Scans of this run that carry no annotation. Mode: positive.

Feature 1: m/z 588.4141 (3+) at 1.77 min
133.086 / 1.00 | 147.101 / 0.45 | 177.112 / 0.30 | 191.127 / 0.26 | 145.122 / 0.20 | 205.143 / 0.19 | 129.091 / 0.18 | 235.153 / 0.16 | 159.137 / 0.14 | 1087.814 / 0.13 | 695.406 / 0.13 | 605.813 / 0.11 | 655.985 / 0.11 | 389.811 / 0.11 | 272.445 / 0.11 | 131.069 / 0.09 | 145.086 / 0.09 | 233.806 / 0.09

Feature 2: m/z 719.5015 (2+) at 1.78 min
89.060 / 1.00 | 59.049 / 0.66 | 133.086 / 0.32 | 103.075 / 0.21 | 87.044 / 0.20 | 101.060 / 0.15 | 147.101 / 0.15 | 57.070 / 0.12 | 101.096 / 0.10 | 159.138 / 0.09 | 73.028 / 0.09 | 177.112 / 0.08 | 145.122 / 0.08 | 87.080 / 0.08 | 117.091 / 0.08 | 55.054 / 0.07 | 73.064 / 0.06 | 191.129 / 0.05

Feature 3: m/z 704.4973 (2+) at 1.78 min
89.060 / 1.00 | 59.049 / 0.84 | 133.086 / 0.42 | 103.075 / 0.26 | 87.044 / 0.24 | 101.059 / 0.16 | 147.102 / 0.15 | 57.070 / 0.15 | 145.122 / 0.14 | 101.096 / 0.13 | 73.028 / 0.10 | 177.112 / 0.09 | 55.054 / 0.09 | 73.065 / 0.08 | 159.137 / 0.07 | 191.127 / 0.06 | 57.033 / 0.06 | 87.081 / 0.06

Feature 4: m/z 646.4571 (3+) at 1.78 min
133.086 / 1.00 | 147.101 / 0.73 | 191.128 / 0.44 | 177.112 / 0.39 | 145.122 / 0.33 | 159.137 / 0.24 | 1181.799 / 0.21 | 1692.129 / 0.20 | 189.148 / 0.19 | 1694.542 / 0.18 | 1434.175 / 0.18 | 355.848 / 0.16 | 203.165 / 0.16 | 235.154 / 0.16 | 205.144 / 0.14 | 249.169 / 0.14 | 410.704 / 0.14 | 341.117 / 0.14

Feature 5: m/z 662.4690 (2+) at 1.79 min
89.060 / 1.00 | 59.049 / 0.72 | 87.044 / 0.39 | 103.075 / 0.30 | 101.060 / 0.29 | 147.101 / 0.22 | 133.086 / 0.21 | 73.028 / 0.11 | 57.033 / 0.09 | 177.112 / 0.09 | 101.096 / 0.08 | 117.090 / 0.08 | 273.042 / 0.08 | 253.035 / 0.07 | 87.081 / 0.07 | 137.107 / 0.07 | 88.738 / 0.06 | 54.170 / 0.06

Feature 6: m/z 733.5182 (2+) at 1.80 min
89.060 / 1.00 | 59.049 / 0.87 | 133.086 / 0.40 | 103.075 / 0.38 | 101.096 / 0.20 | 87.044 / 0.19 | 101.060 / 0.18 | 57.070 / 0.16 | 87.080 / 0.15 | 177.112 / 0.15 | 83.085 / 0.12 | 73.028 / 0.12 | 147.101 / 0.11 | 385.326 / 0.11 | 402.352 / 0.10 | 117.091 / 0.09 | 401.349 / 0.09 | 145.123 / 0.08

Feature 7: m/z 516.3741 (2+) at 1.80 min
89.060 / 1.00 | 103.075 / 0.52 | 101.060 / 0.38 | 147.102 / 0.30 | 87.044 / 0.30 | 133.086 / 0.30 | 101.096 / 0.11 | 73.028 / 0.11 | 161.117 / 0.10 | 145.122 / 0.09 | 115.075 / 0.09 | 191.128 / 0.07 | 914.190 / 0.07 | 127.075 / 0.06 | 403.204 / 0.06 | 228.941 / 0.06 | 131.107 / 0.06 | 306.385 / 0.06

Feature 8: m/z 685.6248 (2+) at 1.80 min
386.341 / 1.00 | 105.070 / 0.50 | 384.325 / 0.49 | 89.060 / 0.34 | 59.049 / 0.27 | 401.351 / 0.17 | 133.086 / 0.14 | 403.367 / 0.13 | 87.044 / 0.11 | 131.086 / 0.10 | 355.300 / 0.10 | 103.075 / 0.07 | 177.112 / 0.07 | 101.059 / 0.07 | 145.101 / 0.06 | 122.097 / 0.06 | 145.122 / 0.05 | 147.102 / 0.05

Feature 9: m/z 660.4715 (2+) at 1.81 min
89.060 / 1.00 | 59.049 / 0.78 | 103.075 / 0.30 | 133.086 / 0.28 | 87.044 / 0.25 | 101.096 / 0.19 | 57.070 / 0.17 | 101.060 / 0.15 | 145.122 / 0.13 | 73.028 / 0.13 | 147.101 / 0.11 | 87.080 / 0.09 | 177.112 / 0.09 | 57.034 / 0.09 | 131.106 / 0.08 | 129.090 / 0.07 | 117.091 / 0.06 | 484.582 / 0.06

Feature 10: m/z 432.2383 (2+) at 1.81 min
105.070 / 1.00 | 121.065 / 0.28 | 89.060 / 0.13 | 133.085 / 0.09 | 80.948 / 0.09 | 69.033 / 0.08 | 147.066 / 0.04 | 93.070 / 0.04 | 387.182 / 0.04 | 126.183 / 0.03 | 111.044 / 0.03 | 82.945 / 0.03 | 223.794 / 0.03 | 222.601 / 0.03 | 126.621 / 0.03 | 129.055 / 0.03 | 100.064 / 0.03 | 57.034 / 0.02

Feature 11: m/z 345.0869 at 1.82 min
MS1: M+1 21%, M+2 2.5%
345.086 / 1.00 | 301.098 / 0.01

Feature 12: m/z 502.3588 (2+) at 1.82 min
89.059 / 1.00 | 59.049 / 0.63 | 87.044 / 0.48 | 103.075 / 0.48 | 133.086 / 0.42 | 101.060 / 0.28 | 147.102 / 0.20 | 73.028 / 0.13 | 127.075 / 0.11 | 74.106 / 0.10 | 321.730 / 0.09 | 117.091 / 0.08 | 103.206 / 0.08 | 140.356 / 0.08 | 103.081 / 0.08 | 105.864 / 0.07 | 80.432 / 0.07 | 197.537 / 0.07

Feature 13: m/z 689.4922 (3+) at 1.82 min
1988.300 / 1.00 | 191.128 / 0.93 | 145.122 / 0.84 | 147.102 / 0.83 | 853.085 / 0.71 | 159.137 / 0.67 | 488.461 / 0.67 | 474.202 / 0.66 | 177.111 / 0.62 | 189.148 / 0.59 | 205.143 / 0.55 | 171.513 / 0.42 | 157.543 / 0.40

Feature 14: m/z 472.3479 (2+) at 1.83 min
89.060 / 1.00 | 101.060 / 0.59 | 103.075 / 0.54 | 133.086 / 0.43 | 87.044 / 0.39 | 147.101 / 0.22 | 73.028 / 0.22 | 161.117 / 0.20 | 115.075 / 0.18 | 91.992 / 0.16 | 101.096 / 0.15 | 145.122 / 0.14 | 117.091 / 0.12 | 177.111 / 0.10 | 87.081 / 0.09 | 131.107 / 0.09 | 159.137 / 0.09 | 656.068 / 0.09

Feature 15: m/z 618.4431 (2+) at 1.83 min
89.060 / 1.00 | 133.086 / 0.48 | 101.060 / 0.42 | 103.075 / 0.36 | 87.044 / 0.32 | 147.101 / 0.17 | 117.091 / 0.14 | 191.128 / 0.12 | 145.121 / 0.12 | 127.075 / 0.11 | 1087.249 / 0.11 | 131.070 / 0.09 | 115.075 / 0.09 | 272.643 / 0.09 | 342.751 / 0.08 | 244.377 / 0.08 | 356.136 / 0.08 | 309.724 / 0.08

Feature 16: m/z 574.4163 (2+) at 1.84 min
89.060 / 1.00 | 133.086 / 0.42 | 103.075 / 0.37 | 101.060 / 0.33 | 87.044 / 0.32 | 147.101 / 0.24 | 101.096 / 0.17 | 145.122 / 0.16 | 117.091 / 0.10 | 127.075 / 0.09 | 129.091 / 0.09 | 131.070 / 0.09 | 131.106 / 0.09 | 177.112 / 0.08 | 127.027 / 0.07 | 141.091 / 0.07 | 424.671 / 0.07 | 461.941 / 0.06

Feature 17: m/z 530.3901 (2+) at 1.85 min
89.059 / 1.00 | 103.075 / 0.46 | 133.086 / 0.45 | 87.044 / 0.42 | 101.060 / 0.34 | 147.102 / 0.31 | 145.122 / 0.19 | 115.075 / 0.19 | 131.107 / 0.15 | 159.138 / 0.13 | 101.096 / 0.12 | 177.112 / 0.10 | 483.031 / 0.10 | 272.043 / 0.10 | 87.080 / 0.10 | 141.851 / 0.10 | 407.254 / 0.09 | 356.425 / 0.09

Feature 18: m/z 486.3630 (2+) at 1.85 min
89.060 / 1.00 | 59.049 / 0.93 | 87.044 / 0.53 | 101.060 / 0.40 | 103.075 / 0.39 | 101.096 / 0.31 | 133.086 / 0.23 | 115.076 / 0.20 | 87.080 / 0.17 | 159.137 / 0.16 | 73.028 / 0.15 | 80.948 / 0.14 | 145.086 / 0.13 | 145.122 / 0.13 | 57.070 / 0.12 | 55.054 / 0.12 | 117.091 / 0.12 | 147.102 / 0.11

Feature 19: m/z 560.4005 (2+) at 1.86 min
89.060 / 1.00 | 59.049 / 0.86 | 87.044 / 0.49 | 103.075 / 0.45 | 133.086 / 0.39 | 101.059 / 0.37 | 392.710 / 0.18 | 205.503 / 0.16 | 304.251 / 0.15 | 147.102 / 0.15 | 144.109 / 0.15 | 181.535 / 0.15 | 186.769 / 0.14 | 59.575 / 0.14 | 70.905 / 0.12 | 64.901 / 0.11

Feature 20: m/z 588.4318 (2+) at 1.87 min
89.060 / 1.00 | 103.075 / 0.51 | 133.086 / 0.40 | 101.060 / 0.38 | 87.044 / 0.35 | 101.096 / 0.20 | 145.122 / 0.19 | 147.101 / 0.17 | 159.138 / 0.16 | 177.112 / 0.14 | 921.631 / 0.13 | 858.198 / 0.12 | 211.692 / 0.12 | 513.706 / 0.11 | 122.120 / 0.11 | 130.220 / 0.10 | 331.777 / 0.10 | 121.243 / 0.09

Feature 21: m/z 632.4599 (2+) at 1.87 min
89.060 / 1.00 | 101.060 / 0.50 | 103.075 / 0.46 | 133.086 / 0.44 | 147.101 / 0.33 | 696.786 / 0.18 | 177.112 / 0.17 | 145.122 / 0.16 | 970.104 / 0.16 | 473.933 / 0.15 | 117.091 / 0.12 | 102.383 / 0.12

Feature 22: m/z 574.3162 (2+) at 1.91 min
59.049 / 1.00 | 89.060 / 0.97 | 103.075 / 0.49 | 87.044 / 0.49 | 101.060 / 0.48 | 133.085 / 0.25 | 151.377 / 0.25 | 604.190 / 0.22 | 141.090 / 0.19 | 381.762 / 0.19 | 114.349 / 0.19 | 225.876 / 0.18 | 157.507 / 0.18 | 198.338 / 0.18 | 216.597 / 0.18 | 177.115 / 0.18 | 149.119 / 0.18 | 53.789 / 0.16

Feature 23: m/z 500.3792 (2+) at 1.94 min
59.049 / 1.00 | 89.059 / 0.60 | 101.060 / 0.27 | 103.075 / 0.27 | 159.138 / 0.21 | 101.096 / 0.20 | 133.086 / 0.19 | 87.044 / 0.16 | 154.106 / 0.14 | 305.901 / 0.13 | 190.051 / 0.13 | 117.091 / 0.13 | 115.076 / 0.12 | 166.049 / 0.11 | 87.081 / 0.10 | 88.561 / 0.10 | 86.414 / 0.10 | 89.136 / 0.09

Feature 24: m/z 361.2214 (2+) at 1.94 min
129.018 / 1.00 | 185.081 / 0.35 | 157.013 / 0.07 | 308.631 / 0.05 | 383.558 / 0.04 | 91.997 / 0.04 | 214.932 / 0.04 | 189.073 / 0.03 | 103.209 / 0.03 | 57.070 / 0.03 | 62.774 / 0.03 | 105.231 / 0.03 | 57.814 / 0.03 | 50.457 / 0.02

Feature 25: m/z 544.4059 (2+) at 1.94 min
89.060 / 1.00 | 133.086 / 0.57 | 101.059 / 0.52 | 101.096 / 0.48 | 87.044 / 0.39 | 159.138 / 0.35 | 103.075 / 0.31 | 145.122 / 0.29 | 147.101 / 0.27 | 198.718 / 0.25 | 154.309 / 0.24 | 272.648 / 0.23 | 736.640 / 0.23 | 115.076 / 0.22 | 120.776 / 0.20 | 87.081 / 0.18 | 89.009 / 0.17 | 110.708 / 0.17

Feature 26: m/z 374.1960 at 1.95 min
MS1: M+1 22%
60.081 / 1.00 | 302.096 / 0.04 | 121.103 / 0.04 | 161.040 / 0.04

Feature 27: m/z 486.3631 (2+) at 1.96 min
59.049 / 1.00 | 89.060 / 0.73 | 87.044 / 0.45 | 103.075 / 0.37 | 57.070 / 0.33 | 101.096 / 0.31 | 458.945 / 0.30 | 174.453 / 0.24 | 453.567 / 0.24 | 101.060 / 0.24 | 133.085 / 0.23 | 214.895 / 0.22 | 333.988 / 0.19 | 311.603 / 0.19 | 145.317 / 0.19 | 190.393 / 0.19 | 418.702 / 0.18 | 116.663 / 0.18

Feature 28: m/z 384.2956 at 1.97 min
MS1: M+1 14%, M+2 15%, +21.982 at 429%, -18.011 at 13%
59.049 / 1.00 | 89.060 / 0.81 | 101.060 / 0.71 | 73.028 / 0.68 | 103.075 / 0.54 | 115.075 / 0.43 | 57.070 / 0.41 | 360.688 / 0.38 | 121.077 / 0.33 | 295.820 / 0.32 | 357.089 / 0.31 | 280.028 / 0.31

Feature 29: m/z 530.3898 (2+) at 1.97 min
89.060 / 1.00 | 87.044 / 0.35 | 103.075 / 0.33 | 101.060 / 0.29 | 133.086 / 0.26 | 101.096 / 0.26 | 484.637 / 0.23 | 998.430 / 0.22 | 91.998 / 0.22 | 178.701 / 0.21 | 134.069 / 0.21 | 286.059 / 0.20 | 223.430 / 0.19 | 226.876 / 0.19 | 121.111 / 0.18 | 118.574 / 0.18 | 379.532 / 0.17 | 102.717 / 0.16

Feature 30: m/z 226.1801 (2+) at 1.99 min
226.180 / 1.00 | 180.175 / 0.68 | 163.148 / 0.43 | 83.085 / 0.29 | 81.070 / 0.25 | 107.085 / 0.21 | 95.085 / 0.19 | 97.101 / 0.18 | 121.101 / 0.15 | 173.132 / 0.15 | 198.184 / 0.12 | 100.075 / 0.12 | 208.169 / 0.11 | 69.070 / 0.10 | 91.991 / 0.10 | 93.070 / 0.10 | 114.091 / 0.09 | 111.080 / 0.09

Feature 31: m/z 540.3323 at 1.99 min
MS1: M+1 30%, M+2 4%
75.065 / 1.00 | 281.675 / 0.97 | 182.690 / 0.97 | 67.926 / 0.90 | 124.626 / 0.89 | 60.374 / 0.69

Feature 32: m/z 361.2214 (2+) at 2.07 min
129.018 / 1.00 | 185.081 / 0.39 | 157.013 / 0.07 | 147.568 / 0.04 | 198.540 / 0.04 | 60.081 / 0.03 | 134.715 / 0.03 | 55.935 / 0.03 | 58.213 / 0.03

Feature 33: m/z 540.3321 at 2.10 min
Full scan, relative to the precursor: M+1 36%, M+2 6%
144.089 / 1.00 | 380.331 / 0.86 | 142.260 / 0.85 | 208.696 / 0.85 | 163.520 / 0.84 | 385.535 / 0.80 | 125.772 / 0.78 | 89.059 / 0.76 | 102.258 / 0.72 | 81.426 / 0.71

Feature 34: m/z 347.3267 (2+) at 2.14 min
200.164 / 1.00 | 183.137 / 0.40 | 201.149 / 0.36 | 85.064 / 0.30 | 165.127 / 0.29 | 242.210 / 0.23 | 227.212 / 0.23 | 147.117 / 0.19 | 81.070 / 0.19 | 313.631 / 0.08 | 344.124 / 0.08 | 99.081 / 0.07 | 82.805 / 0.07 | 239.775 / 0.07 | 71.049 / 0.07 | 302.702 / 0.06 | 83.514 / 0.06 | 107.504 / 0.06

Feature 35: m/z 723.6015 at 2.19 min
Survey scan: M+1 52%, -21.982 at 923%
723.601 / 1.00 | 689.984 / 0.17 | 408.190 / 0.15 | 355.209 / 0.14 | 154.923 / 0.13 | 124.838 / 0.13 | 142.130 / 0.13 | 59.928 / 0.12

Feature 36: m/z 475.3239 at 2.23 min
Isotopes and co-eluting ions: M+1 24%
177.088 / 1.00 | 281.172 / 0.31 | 193.119 / 0.25 | 385.257 / 0.06 | 191.102 / 0.05 | 306.775 / 0.04 | 80.872 / 0.04 | 221.961 / 0.04 | 422.664 / 0.04 | 197.915 / 0.03

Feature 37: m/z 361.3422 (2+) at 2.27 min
214.180 / 1.00 | 129.018 / 0.77 | 161.132 / 0.43 | 179.143 / 0.32 | 185.081 / 0.25 | 197.153 / 0.24 | 215.164 / 0.21 | 241.226 / 0.21 | 95.085 / 0.16 | 81.069 / 0.11 | 256.225 / 0.08 | 97.065 / 0.07 | 163.076 / 0.07 | 85.065 / 0.07 | 137.133 / 0.06 | 133.101 / 0.06 | 121.151 / 0.06 | 105.033 / 0.05

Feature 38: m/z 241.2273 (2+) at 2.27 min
241.227 / 1.00 | 196.169 / 0.50 | 224.200 / 0.44 | 176.984 / 0.04 | 95.085 / 0.04 | 173.944 / 0.04 | 88.753 / 0.04 | 142.898 / 0.03 | 67.145 / 0.03 | 62.832 / 0.03 | 83.187 / 0.03 | 77.922 / 0.03 | 97.308 / 0.03 | 68.859 / 0.03 | 67.064 / 0.03 | 53.909 / 0.03

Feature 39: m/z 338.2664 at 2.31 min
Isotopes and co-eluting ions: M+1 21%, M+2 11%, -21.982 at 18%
338.266 / 1.00 | 256.264 / 0.14 | 278.209 / 0.12 | 173.213 / 0.09 | 170.964 / 0.09 | 228.834 / 0.08 | 180.008 / 0.08 | 247.252 / 0.08 | 54.912 / 0.07

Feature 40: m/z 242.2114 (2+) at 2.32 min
81.070 / 1.00 | 165.127 / 0.98 | 95.086 / 0.83 | 183.138 / 0.75 | 85.065 / 0.73 | 147.116 / 0.62 | 200.164 / 0.59 | 225.205 / 0.39 | 71.049 / 0.38 | 201.148 / 0.36 | 197.173 / 0.36 | 67.054 / 0.35 | 137.133 / 0.21 | 119.086 / 0.21 | 123.117 / 0.21 | 69.070 / 0.18 | 164.822 / 0.15 | 140.961 / 0.14

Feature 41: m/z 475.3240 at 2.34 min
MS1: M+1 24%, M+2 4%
177.088 / 1.00 | 281.172 / 0.34 | 193.119 / 0.23 | 385.255 / 0.09 | 221.115 / 0.05 | 291.350 / 0.04 | 212.242 / 0.03 | 237.729 / 0.03

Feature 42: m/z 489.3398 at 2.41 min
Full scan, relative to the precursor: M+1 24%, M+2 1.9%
177.088 / 1.00 | 193.119 / 0.27 | 281.171 / 0.20 | 295.188 / 0.09 | 237.146 / 0.06 | 385.257 / 0.05 | 252.133 / 0.04 | 363.741 / 0.04 | 272.101 / 0.04 | 89.890 / 0.04 | 188.091 / 0.04 | 215.262 / 0.03

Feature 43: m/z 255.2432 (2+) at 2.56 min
255.243 / 1.00 | 210.185 / 0.69 | 238.216 / 0.37 | 130.159 / 0.29 | 129.998 / 0.07 | 262.754 / 0.06 | 232.479 / 0.06 | 149.774 / 0.05 | 81.070 / 0.05 | 71.752 / 0.05 | 95.086 / 0.05 | 133.081 / 0.05 | 137.597 / 0.05 | 199.277 / 0.05 | 136.114 / 0.05 | 176.158 / 0.05 | 126.685 / 0.05 | 81.823 / 0.04

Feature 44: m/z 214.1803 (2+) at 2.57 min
95.085 / 1.00 | 161.132 / 0.55 | 81.070 / 0.40 | 179.142 / 0.27 | 67.054 / 0.25 | 109.101 / 0.20 | 69.070 / 0.18 | 83.085 / 0.18 | 133.101 / 0.14 | 97.065 / 0.12 | 119.085 / 0.10 | 137.132 / 0.10 | 71.049 / 0.10 | 214.180 / 0.10 | 197.153 / 0.10 | 85.065 / 0.10 | 121.101 / 0.07 | 169.741 / 0.07

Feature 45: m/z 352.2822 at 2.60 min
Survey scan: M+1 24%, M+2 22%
352.281 / 1.00 | 292.223 / 0.21 | 186.003 / 0.08 | 99.965 / 0.08 | 185.223 / 0.07 | 84.896 / 0.07

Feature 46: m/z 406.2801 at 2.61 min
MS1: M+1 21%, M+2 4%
137.317 / 1.00 | 217.623 / 0.96 | 145.967 / 0.89 | 93.723 / 0.87 | 61.562 / 0.83 | 57.154 / 0.73 | 53.081 / 0.69 | 56.208 / 0.68

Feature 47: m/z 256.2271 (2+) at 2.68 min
95.085 / 1.00 | 161.132 / 0.82 | 211.189 / 0.57 | 239.219 / 0.45 | 81.070 / 0.43 | 179.143 / 0.42 | 214.180 / 0.33 | 197.154 / 0.27 | 83.085 / 0.23 | 137.132 / 0.22 | 85.065 / 0.21 | 215.164 / 0.18 | 84.959 / 0.18 | 133.101 / 0.17 | 69.070 / 0.17 | 232.927 / 0.17 | 109.101 / 0.16 | 55.055 / 0.15

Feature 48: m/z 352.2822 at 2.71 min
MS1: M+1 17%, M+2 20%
352.281 / 1.00 | 292.224 / 0.14 | 269.306 / 0.07 | 89.034 / 0.06 | 102.982 / 0.05

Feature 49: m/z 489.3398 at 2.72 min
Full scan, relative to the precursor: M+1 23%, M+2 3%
177.088 / 1.00 | 193.119 / 0.30 | 281.171 / 0.24 | 385.256 / 0.08 | 295.188 / 0.06 | 363.389 / 0.06 | 100.995 / 0.05 | 215.783 / 0.05 | 163.136 / 0.05 | 180.185 / 0.05 | 116.075 / 0.05 | 55.907 / 0.04

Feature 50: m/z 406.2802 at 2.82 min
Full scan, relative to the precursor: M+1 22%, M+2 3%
185.081 / 1.00 | 129.018 / 0.90 | 198.176 / 0.71 | 207.848 / 0.68 | 55.966 / 0.50

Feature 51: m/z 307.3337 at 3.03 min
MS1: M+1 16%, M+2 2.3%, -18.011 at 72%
289.322 / 1.00 | 259.312 / 0.18 | 271.312 / 0.10 | 81.913 / 0.04

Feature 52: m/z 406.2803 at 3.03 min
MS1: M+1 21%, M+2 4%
185.081 / 1.00 | 129.018 / 0.65 | 271.985 / 0.47 | 278.237 / 0.45 | 122.109 / 0.42 | 177.886 / 0.42 | 51.058 / 0.41 | 101.030 / 0.39 | 56.052 / 0.31

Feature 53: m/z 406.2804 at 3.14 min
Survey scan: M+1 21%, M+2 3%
129.018 / 1.00 | 185.081 / 0.90 | 393.954 / 0.73 | 271.830 / 0.60 | 188.796 / 0.58 | 218.968 / 0.56 | 79.876 / 0.46

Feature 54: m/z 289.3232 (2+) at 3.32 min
289.323 / 1.00 | 90.976 / 0.20 | 271.314 / 0.14 | 259.313 / 0.13 | 219.261 / 0.08 | 67.054 / 0.08 | 115.662 / 0.08 | 56.049 / 0.08 | 119.991 / 0.07 | 172.485 / 0.07 | 160.749 / 0.07 | 188.560 / 0.07 | 119.999 / 0.07 | 56.785 / 0.06 | 58.359 / 0.06 | 73.669 / 0.06 | 64.809 / 0.06

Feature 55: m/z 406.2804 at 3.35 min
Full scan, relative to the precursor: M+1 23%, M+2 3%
185.081 / 1.00 | 129.018 / 0.85 | 158.094 / 0.69 | 269.938 / 0.65 | 279.867 / 0.58 | 52.078 / 0.42

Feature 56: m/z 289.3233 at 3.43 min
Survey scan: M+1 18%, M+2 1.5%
289.322 / 1.00 | 259.311 / 0.18 | 90.977 / 0.16 | 271.312 / 0.15 | 56.050 / 0.07 | 89.024 / 0.07 | 223.271 / 0.06 | 83.110 / 0.06 | 53.922 / 0.05 | 67.054 / 0.05

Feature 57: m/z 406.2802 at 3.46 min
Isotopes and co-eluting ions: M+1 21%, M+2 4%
129.018 / 1.00 | 359.257 / 0.39 | 228.152 / 0.33 | 67.023 / 0.29

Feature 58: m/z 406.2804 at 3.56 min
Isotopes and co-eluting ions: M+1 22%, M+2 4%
185.081 / 1.00 | 129.018 / 0.70 | 61.938 / 0.50 | 360.247 / 0.46 | 243.859 / 0.42

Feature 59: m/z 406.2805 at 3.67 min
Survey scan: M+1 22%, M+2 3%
129.018 / 1.00 | 185.080 / 0.78 | 231.996 / 0.43 | 107.852 / 0.36 | 57.013 / 0.35 | 67.038 / 0.30 | 57.067 / 0.29

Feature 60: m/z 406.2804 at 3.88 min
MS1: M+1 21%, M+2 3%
185.081 / 1.00 | 129.018 / 0.67 | 217.746 / 0.30 | 315.664 / 0.29 | 215.016 / 0.28 | 98.065 / 0.27 | 103.953 / 0.25

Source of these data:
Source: Homo sapiens
Mass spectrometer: Thermo Q Exactive Orbitrap
Preparation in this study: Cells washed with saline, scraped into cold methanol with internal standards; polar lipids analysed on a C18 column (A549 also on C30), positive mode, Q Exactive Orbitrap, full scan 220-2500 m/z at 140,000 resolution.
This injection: strain: A549; material: lung cancer cells; time: 24 hours; genotype: wild type; method: reversed phase C30, positive mode; treatment: 13C3 serine tracer
Title: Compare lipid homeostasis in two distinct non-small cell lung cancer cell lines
